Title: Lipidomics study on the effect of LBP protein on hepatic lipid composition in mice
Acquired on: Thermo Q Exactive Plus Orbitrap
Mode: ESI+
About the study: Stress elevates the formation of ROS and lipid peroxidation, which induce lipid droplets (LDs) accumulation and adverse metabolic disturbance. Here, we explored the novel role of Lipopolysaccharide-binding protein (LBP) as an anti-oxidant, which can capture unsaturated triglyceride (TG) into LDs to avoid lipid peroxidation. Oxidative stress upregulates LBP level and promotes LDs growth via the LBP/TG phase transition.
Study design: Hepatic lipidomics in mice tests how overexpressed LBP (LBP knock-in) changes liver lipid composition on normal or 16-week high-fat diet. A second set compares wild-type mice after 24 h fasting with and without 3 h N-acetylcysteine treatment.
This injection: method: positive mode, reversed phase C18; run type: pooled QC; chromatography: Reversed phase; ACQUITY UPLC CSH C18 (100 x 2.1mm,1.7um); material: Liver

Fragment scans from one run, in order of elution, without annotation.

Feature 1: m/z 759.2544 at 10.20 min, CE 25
184.074	100
86.097	4

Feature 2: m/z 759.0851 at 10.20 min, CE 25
184.074	100
86.097	5

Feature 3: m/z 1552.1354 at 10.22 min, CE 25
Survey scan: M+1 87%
184.074	100
760.588	26

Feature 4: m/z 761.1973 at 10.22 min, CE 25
184.074	100
86.097	5

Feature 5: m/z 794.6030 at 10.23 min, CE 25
653.544	100
652.542	13
651.538	7
95.086	6
81.071	5
91.055	4
184.074	4
93.071	4
131.086	3
109.102	3
79.055	3

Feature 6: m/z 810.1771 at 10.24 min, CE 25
184.074	100
102.851	12
110.920	11
163.093	11
651.354	11
169.024	11
124.165	10
157.937	10
601.237	9
196.224	9
310.046	9
114.059	9

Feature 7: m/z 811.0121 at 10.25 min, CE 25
184.074	100
86.097	5

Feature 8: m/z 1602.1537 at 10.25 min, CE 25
184.074	100
810.603	21
811.606	4
86.097	3

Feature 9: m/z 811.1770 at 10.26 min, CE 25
184.074	100
86.097	5

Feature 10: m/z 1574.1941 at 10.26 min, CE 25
184.074	100
185.077	16
186.078	6
86.097	5
812.610	4
761.592	4
762.594	4
811.607	4

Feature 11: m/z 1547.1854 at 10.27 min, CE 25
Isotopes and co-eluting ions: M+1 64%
184.074	100
760.588	9
786.603	9
86.097	4

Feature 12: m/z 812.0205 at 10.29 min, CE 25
184.074	100
185.077	13
86.097	5

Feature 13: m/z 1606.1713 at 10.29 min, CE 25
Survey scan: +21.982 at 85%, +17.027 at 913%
184.074	100
185.077	15
811.607	9
812.610	9
186.078	5
86.097	4
810.604	4
813.614	4
814.535	3

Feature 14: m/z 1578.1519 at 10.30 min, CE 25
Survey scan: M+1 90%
184.074	100
786.604	22

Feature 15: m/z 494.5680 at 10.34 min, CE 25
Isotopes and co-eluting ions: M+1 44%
494.568	100
494.398	1
494.737	1
494.432	1
494.703	1

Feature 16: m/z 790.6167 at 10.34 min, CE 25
605.553	100
184.074	22
186.079	8
185.078	8
649.520	7
95.086	6
265.253	4
81.071	4
352.286	4
109.102	3
97.102	3
83.086	3

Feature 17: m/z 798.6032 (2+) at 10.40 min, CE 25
184.074	100
798.606	11
196.074	10
809.589	7
86.097	7
808.584	7
502.331	6
625.520	6
146.982	5
749.511	4
626.522	4
787.608	4
185.077	4
750.516	3

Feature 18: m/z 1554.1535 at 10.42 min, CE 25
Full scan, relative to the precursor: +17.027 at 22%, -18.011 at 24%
184.074	100
786.603	19
787.607	7
86.097	3

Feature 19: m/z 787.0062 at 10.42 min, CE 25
184.074	100
86.097	5

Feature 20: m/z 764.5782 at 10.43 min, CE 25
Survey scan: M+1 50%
102.129	100

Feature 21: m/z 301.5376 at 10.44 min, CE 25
301.538	100
173.836	46
98.262	38
154.385	37
235.504	36
84.269	33

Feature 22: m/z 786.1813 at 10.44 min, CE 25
184.074	100
86.097	5
94.056	4
84.048	4
258.905	4

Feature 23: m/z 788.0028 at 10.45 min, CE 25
184.074	100
185.078	13
86.097	6
125.001	3

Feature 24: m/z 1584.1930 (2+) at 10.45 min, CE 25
184.074	100
808.584	31
786.604	23
502.331	20
198.090	14
787.607	14
86.097	12
749.512	11
625.519	11
809.587	9
1190.887	9
506.362	7
1190.397	6
1584.184	6

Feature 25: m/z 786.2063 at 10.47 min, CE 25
184.074	100
86.097	7
144.878	6
507.941	5
500.003	5
605.885	5
464.349	4

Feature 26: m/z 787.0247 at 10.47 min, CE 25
184.074	100
86.097	5

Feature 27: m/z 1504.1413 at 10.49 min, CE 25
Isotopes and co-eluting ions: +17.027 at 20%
184.074	100
786.603	18
787.607	6
86.097	3

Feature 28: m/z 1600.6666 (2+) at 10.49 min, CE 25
184.074	100
502.331	15
1206.865	13
198.090	12
185.077	11
86.097	10
787.607	9
1207.357	8
813.623	8
506.363	7
786.604	6
503.335	5
812.618	5
788.610	5

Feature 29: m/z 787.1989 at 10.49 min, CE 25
184.074	100
86.097	5

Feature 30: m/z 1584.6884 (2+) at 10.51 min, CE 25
184.074	100
502.331	45
198.090	29
808.583	26
1190.891	21
86.097	20
786.604	17
506.362	17
1191.381	15
809.586	13
503.334	11
787.608	11
749.512	10
603.537	9

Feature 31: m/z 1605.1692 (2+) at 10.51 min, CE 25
184.074	100
502.331	37
198.090	26
808.585	21
86.097	21
1211.364	16
1211.860	15
506.364	14
786.604	12
503.336	11
809.588	9
603.538	8
625.518	8
104.108	8

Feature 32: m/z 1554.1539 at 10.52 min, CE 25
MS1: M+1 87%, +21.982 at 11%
184.074	100
786.604	27

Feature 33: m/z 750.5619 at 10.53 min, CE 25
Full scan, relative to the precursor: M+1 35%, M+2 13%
88.113	100
184.074	26
185.078	7
387.290	3

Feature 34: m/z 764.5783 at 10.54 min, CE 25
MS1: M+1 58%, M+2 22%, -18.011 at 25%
102.129	100
623.507	19
184.074	11
186.079	3

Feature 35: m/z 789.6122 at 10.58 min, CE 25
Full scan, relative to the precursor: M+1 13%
184.074	100
185.078	34
186.079	25
789.615	8
86.097	5
125.001	3

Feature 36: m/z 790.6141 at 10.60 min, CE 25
184.074	100
649.519	79
164.009	33
747.496	24
120.967	17
627.538	10
605.553	7
341.306	6
185.078	5
186.079	5
86.097	5
667.530	3

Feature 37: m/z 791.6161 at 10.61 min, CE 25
184.074	100
650.523	48
164.009	21
748.500	15
185.078	12
120.967	11
628.541	7
86.097	5
606.556	4
125.000	3
649.521	3

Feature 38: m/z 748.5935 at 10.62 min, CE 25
184.074	100
748.589	5
86.097	4

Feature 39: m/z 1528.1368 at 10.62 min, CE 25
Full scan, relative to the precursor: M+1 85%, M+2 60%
184.074	100
760.588	19
759.575	5
758.573	4

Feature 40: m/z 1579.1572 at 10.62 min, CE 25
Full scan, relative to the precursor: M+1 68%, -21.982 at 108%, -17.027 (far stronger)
184.074	100
810.603	19
811.607	6
86.097	3

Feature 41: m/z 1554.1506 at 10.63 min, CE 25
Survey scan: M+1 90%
184.074	100
786.603	19
787.607	5
86.097	3

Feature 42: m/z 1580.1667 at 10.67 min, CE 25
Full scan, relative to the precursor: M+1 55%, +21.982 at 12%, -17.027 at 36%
184.074	100
812.637	16

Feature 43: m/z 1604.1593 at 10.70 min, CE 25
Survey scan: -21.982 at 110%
184.074	100
835.605	46
834.602	43
651.535	32
652.539	29
146.982	26
775.527	23
776.531	22
836.615	21
86.097	14
629.553	6
630.557	5
653.542	3
812.638	3

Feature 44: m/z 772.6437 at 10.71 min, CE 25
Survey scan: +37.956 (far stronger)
184.074	100
603.537	32
185.078	11
631.558	10
170.058	7
86.097	5

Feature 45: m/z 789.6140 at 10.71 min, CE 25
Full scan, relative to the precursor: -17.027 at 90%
184.074	100
185.078	36
186.079	25
789.625	7
86.097	5

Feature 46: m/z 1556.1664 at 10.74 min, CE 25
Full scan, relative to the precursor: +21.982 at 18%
184.074	100
812.619	25

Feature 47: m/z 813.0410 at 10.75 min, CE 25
184.074	100
86.097	5

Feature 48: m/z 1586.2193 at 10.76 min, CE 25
184.074	100
812.620	11
774.604	10
86.097	4
1586.216	4

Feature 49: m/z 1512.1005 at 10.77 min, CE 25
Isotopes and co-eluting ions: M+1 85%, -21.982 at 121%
603.537	100
627.537	84
767.542	39
766.539	35
164.009	34
341.306	21
626.523	20
625.520	19
120.967	11
723.497	11
724.500	11
604.541	9
768.549	8
95.086	4

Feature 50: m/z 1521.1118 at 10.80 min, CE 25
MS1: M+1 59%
603.537	100
385.275	65
184.074	60
604.541	28
392.294	27
386.279	10
185.078	7
775.609	7
635.543	6
776.599	6
95.086	5
81.071	5
307.301	4
774.604	4

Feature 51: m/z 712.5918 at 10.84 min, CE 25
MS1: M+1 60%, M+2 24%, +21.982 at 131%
339.282	100
338.277	97
551.491	96
184.074	88
168.022	77
95.086	76
109.102	64
81.071	64

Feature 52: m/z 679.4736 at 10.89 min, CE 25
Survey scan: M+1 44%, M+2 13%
679.482	100
184.074	12
170.153	8
519.198	8
144.033	8

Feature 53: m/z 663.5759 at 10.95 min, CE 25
351.231	100
313.275	75
407.257	62
495.268	26
165.867	24
551.331	21
385.277	18
607.395	15
335.257	13
165.884	11

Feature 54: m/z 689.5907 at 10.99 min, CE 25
351.231	100
339.291	69
407.257	43
361.271	16
385.276	11

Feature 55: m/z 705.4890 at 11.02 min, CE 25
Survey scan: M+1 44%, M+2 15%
705.481	100
184.074	29
543.420	17
458.054	15
509.197	15
210.254	15
102.110	14
160.175	12

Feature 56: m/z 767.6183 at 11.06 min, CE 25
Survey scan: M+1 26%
184.074	100
185.078	12
767.623	5
86.097	4
626.523	3

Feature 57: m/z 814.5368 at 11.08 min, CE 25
184.074	100
185.078	21
467.375	7
186.079	7
86.097	5
109.102	4
383.245	3

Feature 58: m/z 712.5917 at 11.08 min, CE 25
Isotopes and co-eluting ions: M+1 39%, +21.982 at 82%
365.303	100
367.311	94
95.086	93
81.071	89
366.308	82
226.744	55
93.071	45
364.291	44
184.074	40
560.419	38
107.135	35

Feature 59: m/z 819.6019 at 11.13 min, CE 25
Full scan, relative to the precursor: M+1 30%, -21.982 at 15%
661.468	100
184.074	62
677.462	42
461.362	39
489.356	39
773.595	26
505.354	24
617.441	21
561.378	21
265.143	18
819.597	18
181.047	16
633.473	16
760.540	16

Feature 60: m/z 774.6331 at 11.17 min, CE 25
731.501	100
184.074	98
633.524	50
164.009	49
120.967	28
463.224	20
185.078	19
307.300	11
611.542	7
145.998	7
186.078	7
651.535	6
414.276	5
95.086	4

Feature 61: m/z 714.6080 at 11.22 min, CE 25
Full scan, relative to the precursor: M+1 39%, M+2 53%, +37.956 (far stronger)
313.274	100
448.721	78
599.505	77

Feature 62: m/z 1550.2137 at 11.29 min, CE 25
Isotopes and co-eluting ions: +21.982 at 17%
184.074	100
762.604	8
788.620	7
86.097	4
185.078	3

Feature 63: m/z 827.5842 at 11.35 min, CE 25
184.074	100
768.505	13
162.956	13
827.587	11
185.078	10
86.097	9

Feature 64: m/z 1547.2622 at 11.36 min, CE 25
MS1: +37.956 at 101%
184.074	100
788.620	7
86.097	4
759.642	3
185.077	3
789.623	3

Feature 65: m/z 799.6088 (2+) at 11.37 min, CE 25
658.579	100
184.074	84
657.576	27
810.601	22
656.574	20
627.536	13
751.530	11
504.346	11
799.616	10
788.621	9
194.059	9
146.983	8
86.097	7
740.525	7

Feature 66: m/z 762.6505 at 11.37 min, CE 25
184.074	100
185.077	6
186.078	4
86.097	4

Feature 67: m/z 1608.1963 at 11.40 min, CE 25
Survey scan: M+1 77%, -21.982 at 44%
184.074	100
810.602	27
811.603	25
146.982	18
627.536	14
751.528	13
788.619	12
752.531	11
628.538	11
86.097	10
605.553	5
606.556	4

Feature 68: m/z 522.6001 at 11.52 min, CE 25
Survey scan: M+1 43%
522.599	100
522.783	1
522.747	1
522.412	1

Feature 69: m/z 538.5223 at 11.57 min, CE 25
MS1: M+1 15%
282.280	100
300.291	40
538.521	5
283.263	3

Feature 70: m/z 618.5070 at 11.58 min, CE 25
618.508	100
314.280	1
360.261	1
361.264	1
339.281	1

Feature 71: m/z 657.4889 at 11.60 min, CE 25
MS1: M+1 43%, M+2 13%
657.486	100
131.018	9
110.003	9
584.400	9
132.013	9
392.083	8

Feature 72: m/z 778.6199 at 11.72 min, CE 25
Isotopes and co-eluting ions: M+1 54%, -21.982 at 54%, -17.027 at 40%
778.619	100
184.074	1

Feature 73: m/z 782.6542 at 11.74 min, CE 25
184.074	100
264.270	48
602.589	7
86.097	6
146.982	5
282.280	5
599.497	5
764.644	5
584.578	4
723.492	4
252.270	4

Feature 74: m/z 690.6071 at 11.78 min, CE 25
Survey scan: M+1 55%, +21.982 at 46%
575.504	100
184.075	96
341.298	95
550.812	74
342.302	73
523.885	68
109.102	68
460.488	62
102.129	62
110.919	59
134.846	58
114.014	55
80.050	54
485.309	53

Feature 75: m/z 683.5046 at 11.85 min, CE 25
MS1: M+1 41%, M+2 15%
683.502	100
615.497	23
655.978	10
512.485	10
408.202	9
153.809	9

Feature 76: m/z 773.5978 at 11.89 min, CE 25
184.074	100
632.572	6
86.097	4

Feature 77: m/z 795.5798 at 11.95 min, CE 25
612.571	100
736.564	85
86.097	14
146.982	11
654.556	4
164.009	3

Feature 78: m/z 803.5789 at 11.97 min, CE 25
184.074	100
760.536	10
803.587	10
185.077	10
164.009	6
86.097	5
662.558	4
120.967	4

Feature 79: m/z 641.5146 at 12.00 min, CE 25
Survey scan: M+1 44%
641.513	100
359.257	1
339.289	1
337.275	1
361.272	1

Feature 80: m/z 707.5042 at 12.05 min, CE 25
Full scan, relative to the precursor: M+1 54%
707.502	100
278.722	8
639.492	8
180.840	7

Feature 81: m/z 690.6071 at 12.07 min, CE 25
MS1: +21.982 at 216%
344.315	100
340.294	85
341.299	83
655.555	69
390.307	64
343.312	56
95.086	53
81.071	50
342.307	40
109.102	38
395.091	37
184.075	37
123.117	34

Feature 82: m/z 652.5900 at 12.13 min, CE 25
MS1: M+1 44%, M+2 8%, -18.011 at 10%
617.542	100
88.113	82
81.071	74
381.303	73
95.087	73
354.310	67
339.284	64
89.061	59
184.075	56
83.087	53
407.319	52
353.309	45
338.277	43
264.271	43

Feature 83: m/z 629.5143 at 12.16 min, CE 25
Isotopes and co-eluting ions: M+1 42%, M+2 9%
629.510	100
359.256	2
337.272	1
327.289	1
303.228	1

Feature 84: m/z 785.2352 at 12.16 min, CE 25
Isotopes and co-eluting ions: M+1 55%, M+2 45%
184.074	100
643.596	12
86.097	5
185.077	5

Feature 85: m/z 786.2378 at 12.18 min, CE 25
184.074	100
185.078	6
86.097	6
125.000	3

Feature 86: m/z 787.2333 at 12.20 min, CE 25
184.074	100
645.587	6
86.097	4

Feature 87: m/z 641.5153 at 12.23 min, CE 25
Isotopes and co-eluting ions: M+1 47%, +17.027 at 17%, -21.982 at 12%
641.514	100
359.257	1
313.276	1
339.291	1
337.274	1
361.273	1
81.071	1
311.239	1

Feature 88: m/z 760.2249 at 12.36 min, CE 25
184.074	100
299.063	14
185.078	9
301.061	8
167.056	6
361.028	6
359.030	5
300.063	5
86.097	5
239.096	5

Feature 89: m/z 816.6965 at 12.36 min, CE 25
184.074	100
185.077	5
86.097	5
186.078	4

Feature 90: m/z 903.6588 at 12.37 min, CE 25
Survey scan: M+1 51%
652.603	100
776.596	94
835.670	90
86.097	13
146.982	8
603.538	5

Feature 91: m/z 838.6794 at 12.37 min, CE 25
779.586	100
146.982	93
655.579	87
654.610	41
86.097	35
633.584	32
778.603	24
653.608	22
184.074	15
652.606	4
87.101	4
495.288	4
777.605	3
